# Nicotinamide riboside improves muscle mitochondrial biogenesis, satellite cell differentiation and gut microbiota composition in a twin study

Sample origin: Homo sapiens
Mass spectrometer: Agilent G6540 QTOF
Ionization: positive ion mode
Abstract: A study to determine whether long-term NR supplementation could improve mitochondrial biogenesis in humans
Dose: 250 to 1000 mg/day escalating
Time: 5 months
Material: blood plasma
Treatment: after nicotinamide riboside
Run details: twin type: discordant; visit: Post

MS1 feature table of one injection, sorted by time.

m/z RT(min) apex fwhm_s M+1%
410.227 3.26 4.1e2 2 -
440.358 3.26 4.0e2 5 -
358.834 3.27 1.5e3 2 -
189.052 3.27 1.0e3 6 -
701.406 3.27 9.8e2 10 40
266.151 3.27 9.2e2 2 -
610.718 3.27 9.1e2 3 -
526.758 3.27 8.6e2 2 -
466.292 3.27 7.0e2 9 -
254.161 3.27 6.4e2 2 -
195.184 3.27 5.1e2 29 -
200.127 3.27 4.4e2 4 -
183.005 3.28 1.4e3 4 -
376.298 3.28 8.2e2 3 -
946.561 3.28 8.2e2 2 -
364.338 3.28 6.6e2 2 -
90.935 3.28 4.6e2 4 -
778.641 3.28 4.4e2 3 -
1050.491 3.29 1.2e3 6 24
546.726 3.29 8.1e2 7 -
357.239 3.29 8.0e2 10 -
265.132 3.29 5.9e2 9 -
1130.455 3.30 2.1e3 7 -
156.042 3.30 1.7e3 9 -
714.648 3.30 7.3e2 7 -
372.256 3.30 5.5e2 6 -
1304.373 3.30 5.2e2 6 -
1300.880 3.30 4.9e2 5 176
326.037 3.30 4.7e2 4 -
920.554 3.30 4.7e2 5 -
1340.351 3.30 4.1e2 6 -
459.306 3.31 2.3e3 9 42
1216.416 3.31 2.1e3 7 -
1468.297 3.31 1.6e3 6 58
1298.378 3.31 1.4e3 6 -
1382.343 3.31 1.4e3 5 45
1218.415 3.31 1.2e3 6 -
385.270 3.31 1.1e3 9 -
798.610 3.31 1.1e3 6 -
1550.262 3.31 9.1e2 6 -
1257.401 3.31 7.2e2 5 -
921.553 3.31 6.2e2 6 -
1173.441 3.31 5.1e2 6 -
1004.518 3.31 4.8e2 5 -
1088.481 3.31 4.5e2 4 -
1345.354 3.31 4.2e2 6 -
1300.376 3.32 2.2e3 6 39
1342.355 3.32 1.0e3 5 57
543.733 3.32 6.9e2 7 -
1425.325 3.32 6.3e2 5 139
1509.283 3.32 5.2e2 5 118
1467.288 3.32 4.9e2 5 -
1472.298 3.32 4.5e2 5 -
460.766 3.33 2.2e3 7 -
628.689 3.33 2.0e3 7 16
1552.262 3.33 1.4e3 6 56
547.358 3.33 1.3e3 9 42
376.806 3.33 1.1e3 6 -
1049.495 3.33 8.9e2 7 -
489.315 3.33 8.7e2 10 -
517.348 3.33 7.4e2 9 -
1341.352 3.33 6.4e2 5 -
233.078 3.33 6.3e2 8 -
277.105 3.33 5.8e2 7 -
621.396 3.33 4.7e2 3 -
518.348 3.33 4.7e2 7 -
1342.855 3.33 4.3e2 4 134
1512.268 3.33 4.3e2 4 -
1048.990 3.33 4.1e2 4 -
1384.339 3.34 1.9e3 6 50
1214.414 3.34 1.7e3 5 65
882.569 3.34 1.1e3 7 -
1466.299 3.34 1.1e3 6 69
445.292 3.34 1.1e3 9 31
577.369 3.34 1.1e3 6 27
1299.378 3.34 8.9e2 6 -
1258.401 3.34 8.9e2 6 71
1089.475 3.34 8.3e2 6 -
291.848 3.34 8.0e2 5 -
879.575 3.34 7.6e2 6 -
1091.473 3.34 6.5e2 6 -
797.614 3.34 6.2e2 6 -
837.593 3.34 4.2e2 6 -
679.433 3.34 4.0e2 7 -
429.295 3.35 1.3e3 7 -
473.322 3.35 1.1e3 8 -
591.385 3.35 1.1e3 9 -
1174.436 3.35 9.4e2 6 65
533.341 3.35 7.3e2 8 -
1551.259 3.35 6.8e2 5 -
1220.420 3.35 4.3e2 4 -
503.333 3.36 1.7e3 9 27
371.255 3.36 1.6e3 10 32
1217.415 3.36 8.8e2 6 -
294.843 3.36 8.7e2 6 -
1006.511 3.36 7.6e2 6 -
630.686 3.36 6.6e2 7 -
1052.493 3.36 5.3e2 5 -
401.264 3.37 1.1e3 10 -
635.410 3.37 6.2e2 8 -
210.882 3.37 4.9e2 6 -
234.220 3.38 4.2e2 9 -
196.074 3.39 1.7e3 4 -
266.151 3.39 9.7e2 4 -
129.102 3.39 7.7e2 5 -
556.442 3.40 1.2e3 4 -
497.424 3.40 4.1e2 4 -
880.497 3.41 1.6e3 2 -
882.497 3.41 1.4e3 3 -
943.290 3.41 1.1e3 3 -
926.352 3.41 1.0e3 2 -
899.432 3.41 8.3e2 2 -
266.223 3.41 6.4e2 4 -
308.292 3.41 6.3e2 4 -
1422.306 3.41 4.8e2 4 -
409.369 3.41 3.8e2 5 -
1004.081 3.42 2.2e3 3 -
376.298 3.42 2.1e3 4 -
817.713 3.42 2.0e3 2 -
1010.071 3.42 2.0e3 3 -
842.642 3.42 1.5e3 3 -
903.427 3.42 1.2e3 4 -
987.148 3.42 1.2e3 3 -
924.358 3.42 1.0e3 4 -
380.338 3.42 1.0e3 6 -
857.573 3.42 9.6e2 2 -
878.503 3.42 9.3e2 3 -
798.782 3.42 9.2e2 2 -
796.780 3.42 8.8e2 2 -
985.145 3.42 8.6e2 3 -
922.359 3.42 8.5e2 4 -
964.215 3.42 8.3e2 4 -
989.143 3.42 8.0e2 4 -
782.286 3.42 7.8e2 4 -
794.784 3.42 6.8e2 2 -
968.210 3.42 6.4e2 4 -
1229.877 3.42 6.2e2 2 -
1231.875 3.42 6.1e2 2 -
947.280 3.42 5.8e2 4 -
151.098 3.42 5.8e2 6 -
1014.064 3.42 5.6e2 3 -
262.252 3.42 5.3e2 4 -
1305.803 3.42 5.1e2 3 -
425.368 3.42 4.8e2 5 -
490.548 3.42 4.8e2 13 -
541.451 3.42 4.6e2 4 -
122.054 3.42 4.5e2 5 -
264.756 3.43 2.2e3 4 -
166.087 3.43 1.7e3 4 -
486.553 3.43 1.6e3 12 -
560.486 3.43 1.5e3 5 -
1012.070 3.43 1.3e3 3 -
562.482 3.43 1.2e3 5 -
636.415 3.43 1.1e3 6 -
708.352 3.43 1.1e3 4 -
488.551 3.43 1.0e3 6 -
784.282 3.43 9.1e2 3 -
55.990 3.43 8.7e2 4 -
966.215 3.43 8.6e2 4 -
408.626 3.43 8.2e2 6 -
859.575 3.43 8.1e2 5 -
564.481 3.43 6.8e2 6 -
760.581 3.43 6.6e2 3 -
962.223 3.43 6.4e2 3 -
788.276 3.43 5.9e2 2 -
983.154 3.43 5.7e2 3 -
991.141 3.43 5.2e2 2 -
994.097 3.43 5.1e2 3 -
556.489 3.43 5.0e2 4 -
706.349 3.43 5.0e2 5 -
484.556 3.44 1.5e3 5 -
558.488 3.44 1.3e3 5 -
710.347 3.44 1.2e3 4 -
634.418 3.44 1.1e3 4 -
191.056 3.44 9.2e2 2 -
414.617 3.44 7.9e2 12 -
712.343 3.44 7.6e2 4 -
786.276 3.44 6.9e2 4 -
199.065 3.44 6.0e2 4 -
173.046 3.44 5.0e2 3 -
469.388 3.44 4.6e2 6 -
990.099 3.44 4.5e2 2 -
412.620 3.45 1.4e3 11 -
340.685 3.45 1.2e3 10 -
638.413 3.45 9.7e2 4 -
632.419 3.45 8.0e2 7 -
439.382 3.45 7.6e2 6 -
91.967 3.45 6.1e2 7 -
410.622 3.46 1.5e3 5 -
482.556 3.47 6.6e2 13 -
557.446 3.48 4.7e2 8 -
71.037 3.51 9.2e2 5 -
226.178 3.51 4.9e2 5 -
227.031 3.52 6.1e2 4 -
111.092 3.52 5.9e2 5 -
173.092 3.53 1.7e3 7 -
260.041 3.53 6.1e2 4 -
337.330 3.53 5.7e2 5 -
239.083 3.53 4.8e2 7 -
258.101 3.53 4.8e2 9 -
692.379 3.53 4.7e2 5 -
378.322 3.53 4.1e2 6 -
188.826 3.54 1.9e3 13 -
225.035 3.54 1.4e3 8 -
366.372 3.54 1.1e3 6 -
1008.072 3.54 9.0e2 5 -
464.191 3.54 7.3e2 5 -
922.364 3.54 7.2e2 4 -
189.059 3.54 7.1e2 6 -
992.097 3.54 5.9e2 11 -
243.133 3.54 4.5e2 5 -
784.277 3.54 4.3e2 5 -
616.450 3.54 4.0e2 7 -
782.566 3.54 3.9e2 8 -
376.297 3.55 1.5e3 12 -
283.010 3.55 1.3e3 5 -
320.716 3.55 1.1e3 15 -
312.156 3.55 1.0e3 7 -
276.196 3.55 1.0e3 16 -
364.344 3.55 9.3e2 2 -
180.102 3.55 8.2e2 9 -
269.977 3.55 7.1e2 4 -
184.047 3.55 6.3e2 4 -
1004.078 3.55 6.2e2 4 -
260.070 3.55 5.5e2 8 -
996.095 3.55 4.8e2 4 -
333.298 3.55 4.8e2 7 -
618.441 3.55 4.8e2 12 -
924.351 3.55 4.4e2 9 -
880.492 3.55 3.9e2 4 -
285.006 3.56 1.9e3 4 -
116.891 3.56 1.8e3 5 -
336.323 3.56 1.7e3 9 -
190.823 3.56 8.8e2 5 -
408.178 3.56 8.0e2 8 -
114.066 3.56 7.9e2 9 -
990.102 3.56 7.9e2 9 -
364.141 3.56 6.5e2 9 -
994.094 3.56 6.5e2 6 -
224.129 3.56 6.0e2 6 -
1014.070 3.56 5.2e2 4 -
346.132 3.56 5.0e2 10 -
128.070 3.56 4.9e2 7 -
219.068 3.56 4.8e2 8 -
81.988 3.56 4.6e2 12 -
148.121 3.56 4.3e2 6 -
784.584 3.56 4.2e2 10 -
280.237 3.56 3.9e2 6 -
600.468 3.57 1.1e3 45 -
472.575 3.57 6.9e2 12 -
469.396 3.57 6.7e2 7 -
290.106 3.57 5.7e2 9 -
203.066 3.57 5.7e2 6 -
187.072 3.57 4.2e2 4 -
688.517 3.57 3.9e2 8 -
506.214 3.57 3.8e2 7 -
337.142 3.58 1.7e3 12 25
283.008 3.58 1.4e3 5 -
496.340 3.58 1.1e3 10 28
114.055 3.58 7.3e2 8 -
537.537 3.58 6.7e2 7 -
546.509 3.58 5.7e2 4 -
308.116 3.58 5.7e2 6 -
290.905 3.58 4.9e2 4 -
628.503 3.58 4.7e2 5 -
369.383 3.58 4.0e2 10 -
528.434 3.58 4.0e2 4 -
857.573 3.58 3.8e2 7 -
350.327 3.59 2.1e3 41 -
212.143 3.59 8.6e2 7 -
468.580 3.59 7.4e2 12 -
525.134 3.59 7.2e2 4 -
758.566 3.59 6.9e2 9 68
504.207 3.59 6.8e2 6 -
547.398 3.59 6.4e2 10 -
842.636 3.59 6.1e2 10 -
320.963 3.59 5.6e2 6 -
356.170 3.59 5.5e2 6 -
200.127 3.59 5.3e2 4 -
243.136 3.59 5.1e2 5 -
242.224 3.59 5.0e2 5 -
694.370 3.59 4.6e2 6 -
322.961 3.59 4.6e2 6 -
836.636 3.59 4.3e2 6 -
266.754 3.59 4.2e2 16 -
415.281 3.59 4.1e2 6 -
446.134 3.59 4.1e2 7 -
223.063 3.59 4.0e2 4 -
275.095 3.59 4.0e2 4 -
262.166 3.61 9.1e2 4 -
470.578 3.61 8.2e2 11 -
620.442 3.61 5.3e2 15 -
101.060 3.61 5.1e2 8 -
292.901 3.61 5.1e2 4 -
119.087 3.61 5.0e2 5 -
542.512 3.61 4.8e2 15 -
615.481 3.61 4.7e2 4 -
836.645 3.61 4.5e2 12 -
213.194 3.61 3.9e2 13 -
675.672 3.62 5.0e2 9 -
615.088 3.62 4.9e2 6 -
798.779 3.62 4.2e2 18 -
676.674 3.62 3.8e2 4 -
570.457 3.63 2.1e3 60 -
380.337 3.63 1.8e3 60 30
244.786 3.63 7.4e2 16 -
363.309 3.63 6.7e2 13 -
115.061 3.63 5.7e2 10 -
222.112 3.63 5.2e2 9 -
181.134 3.63 5.1e2 7 -
196.023 3.64 2.0e3 8 -
322.713 3.64 7.8e2 7 -
425.366 3.64 7.1e2 35 -
391.342 3.64 6.9e2 5 -
435.179 3.64 6.2e2 10 -
402.095 3.64 5.7e2 7 -
322.285 3.64 5.6e2 10 -
675.679 3.64 5.5e2 9 -
157.170 3.64 4.1e2 10 -
602.470 3.64 4.0e2 12 -
692.374 3.64 4.0e2 5 -
497.423 3.65 8.1e2 29 -
513.418 3.65 7.1e2 13 -
394.649 3.65 6.9e2 15 -
208.131 3.65 6.4e2 4 -
323.052 3.65 6.3e2 6 -
469.392 3.65 6.1e2 9 -
396.646 3.65 6.0e2 18 -
585.356 3.65 4.7e2 5 -
199.063 3.66 1.5e3 5 -
166.086 3.66 9.5e2 8 -
318.720 3.66 8.0e2 17 -
272.233 3.66 7.7e2 10 -
544.511 3.66 6.8e2 10 -
234.221 3.66 6.8e2 9 -
226.180 3.66 5.4e2 6 -
672.528 3.66 5.4e2 4 -
266.106 3.66 5.3e2 9 -
283.175 3.66 4.8e2 18 -
440.385 3.66 3.8e2 4 -
122.081 3.67 1.0e3 9 -
158.154 3.67 7.3e2 15 -
428.383 3.67 5.9e2 25 -
601.470 3.67 5.3e2 35 -
279.027 3.67 5.2e2 4 -
170.855 3.67 5.2e2 11 -
319.283 3.67 5.0e2 14 -
156.112 3.67 4.6e2 9 -
289.292 3.68 6.8e2 10 -
365.346 3.68 6.5e2 10 -
243.207 3.68 5.0e2 6 -
288.229 3.68 4.9e2 13 -
195.148 3.68 4.9e2 7 -
392.652 3.68 4.0e2 9 -
211.143 3.69 5.5e2 12 -
815.715 3.69 5.0e2 13 -
396.351 3.69 4.0e2 3 -
512.415 3.70 1.9e3 39 -
540.447 3.70 1.6e3 53 40
273.048 3.70 1.6e3 6 22
239.149 3.70 7.6e2 31 -
172.851 3.70 5.4e2 21 -
145.105 3.70 4.5e2 7 -
109.076 3.70 4.4e2 9 -
324.712 3.70 4.3e2 9 -
280.239 3.70 4.2e2 8 -
158.117 3.70 4.0e2 8 -
131.118 3.71 2.2e3 6 -
375.098 3.71 8.7e2 8 -
378.325 3.71 6.8e2 12 -
306.278 3.71 4.2e2 3 -
114.091 3.71 3.9e2 23 -
244.191 3.72 1.2e3 15 -
322.716 3.72 6.6e2 6 -
111.092 3.72 4.4e2 7 -
246.785 3.73 8.2e2 19 -
708.495 3.73 6.8e2 12 -
402.099 3.73 6.1e2 9 -
226.160 3.74 1.5e3 19 -
615.486 3.74 6.7e2 42 -
114.065 3.74 6.5e2 21 -
213.145 3.74 3.9e2 5 -
408.368 3.75 2.3e3 57 -
469.392 3.75 7.6e2 16 -
391.342 3.75 7.5e2 18 -
203.064 3.75 7.3e2 21 -
333.300 3.75 6.0e2 13 -
251.157 3.75 5.5e2 7 -
262.253 3.75 5.0e2 26 -
243.134 3.75 4.8e2 24 -
193.144 3.75 4.2e2 4 -
381.340 3.76 7.5e2 9 -
222.113 3.76 6.1e2 7 -
498.399 3.76 5.6e2 4 -
351.330 3.76 4.9e2 17 -
422.352 3.76 4.5e2 5 -
199.181 3.76 4.3e2 6 -
472.375 3.76 4.0e2 7 -
286.129 3.77 2.0e3 7 25
363.313 3.77 7.4e2 8 -
